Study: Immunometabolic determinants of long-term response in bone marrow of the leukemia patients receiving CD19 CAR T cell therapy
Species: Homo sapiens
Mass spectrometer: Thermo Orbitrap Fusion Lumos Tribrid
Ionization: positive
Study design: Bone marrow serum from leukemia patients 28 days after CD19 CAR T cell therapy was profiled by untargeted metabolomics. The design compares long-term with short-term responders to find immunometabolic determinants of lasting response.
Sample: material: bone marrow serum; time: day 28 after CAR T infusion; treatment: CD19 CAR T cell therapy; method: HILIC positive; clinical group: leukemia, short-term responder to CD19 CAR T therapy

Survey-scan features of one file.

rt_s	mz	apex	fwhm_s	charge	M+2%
75	482.4047	2.0e5	14	-	-
75	458.3321	1.9e5	4	-	-
75	522.3742	1.8e5	9	-	-
75	602.4287	1.6e5	5	-	-
75	101.0790	1.4e6	4	-	-
75	249.0541	2.3e5	6	-	-
75	416.2283	1.6e5	3	-	-
76	114.0913	1.7e6	12	-	-
76	74.0600	1.5e6	6	-	-
76	305.2687	4.2e5	22	-	-
76	512.4155	1.6e5	5	-	-
76	264.1807	1.5e5	7	-	-
77	502.3579	1.9e5	5	-	-
77	198.1488	1.7e5	9	-	-
78	533.2547	8.0e5	138	-	-
78	156.1131	5.9e5	50	-	-
78	155.9742	5.5e5	14	-	-
78	151.0628	5.3e5	10	-	-
78	663.4534	5.2e5	79	-	-
78	400.2904	5.2e5	4	-	-
78	356.1680	5.1e5	12	-	-
78	352.3058	4.3e5	21	-	-
78	322.2953	3.6e5	25	-	-
78	250.1262	2.4e5	6	-	-
78	424.3628	2.3e5	11	-	-
78	354.3367	2.2e5	22	-	-
78	281.9939	2.0e5	9	-	-
78	295.1077	2.0e5	5	-	-
78	573.4081	1.9e5	6	-	-
78	547.2183	1.7e5	7	-	-
78	222.1489	1.7e5	11	-	-
78	254.0245	1.6e5	7	-	-
78	256.1757	1.6e5	15	-	-
78	212.9914	1.5e5	9	-	-
78	288.2535	1.6e6	131	-	-
78	228.1959	1.4e6	127	1	-
78	110.0600	9.9e5	12	-	-
78	111.0917	8.3e5	2	-	-
78	165.1133	7.6e5	4	-	-
78	109.0522	5.7e5	11	-	-
78	101.0713	4.4e5	5	-	-
78	109.0760	4.2e5	3	-	-
78	321.0298	4.0e5	8	-	-
78	82.0651	2.5e5	7	-	-
78	276.1957	2.4e5	14	-	-
78	99.0916	2.2e5	5	-	-
78	296.1317	1.9e5	9	-	-
78	179.1279	1.8e5	4	-	-
78	697.4884	1.7e5	5	-	-
78	270.2427	1.7e5	10	-	-
79	172.1332	3.6e5	20	-	-
79	314.2174	2.6e5	12	-	-
79	156.0682	2.2e5	12	-	-
79	332.1493	1.8e5	14	-	-
79	325.2220	3.4e5	6	-	-
79	535.0762	1.7e5	5	-	-
79	381.1709	1.7e5	12	-	-
80	444.3166	5.0e5	4	-	-
80	515.3657	2.0e5	7	-	-
80	280.2636	1.5e5	9	-	-
80	125.0509	9.3e5	5	-	-
80	126.0587	6.2e5	6	-	-
80	342.2484	4.8e5	6	-	-
80	267.0836	2.4e5	13	-	-
80	348.1066	1.7e5	6	-	-
80	116.1070	1.5e5	12	-	-
81	368.1232	2.2e5	4	-	-
81	217.1046	2.0e5	15	-	-
81	94.0651	2.0e5	13	-	-
81	297.1911	1.9e5	6	-	-
81	141.1022	1.8e5	7	-	-
81	537.3795	1.7e5	4	-	-
81	327.2012	1.6e5	8	-	-
82	181.1587	6.3e5	6	-	-
82	104.9922	5.9e5	2	-	-
82	114.0662	3.3e5	39	-	-
82	336.3261	3.1e5	23	-	-
82	186.9943	2.5e5	3	-	-
82	496.3395	2.1e5	3	-	-
82	485.2573	1.8e5	11	-	-
82	199.1692	7.5e5	6	-	-
82	383.2038	3.2e5	3	-	-
82	358.2434	2.7e5	23	-	-
82	181.0720	2.2e5	7	-	-
82	395.9952	1.8e5	7	-	-
83	264.1464	4.4e5	16	-	-
83	258.2064	3.9e5	126	-	-
83	328.1098	3.8e5	25	-	-
83	395.2064	3.3e5	19	-	-
83	367.2381	1.9e5	14	-	-
83	590.4099	1.8e5	2	-	-
83	310.2012	1.6e5	10	-	-
83	262.1439	7.6e5	71	-	-
83	533.4564	5.1e5	5	1	-
83	427.1668	4.9e5	78	-	-
83	488.3428	4.6e5	6	-	-
83	438.3787	3.2e5	23	-	-
83	575.2555	2.6e5	21	-	-
83	232.9982	1.9e5	12	-	-
83	396.3470	1.6e5	12	-	-
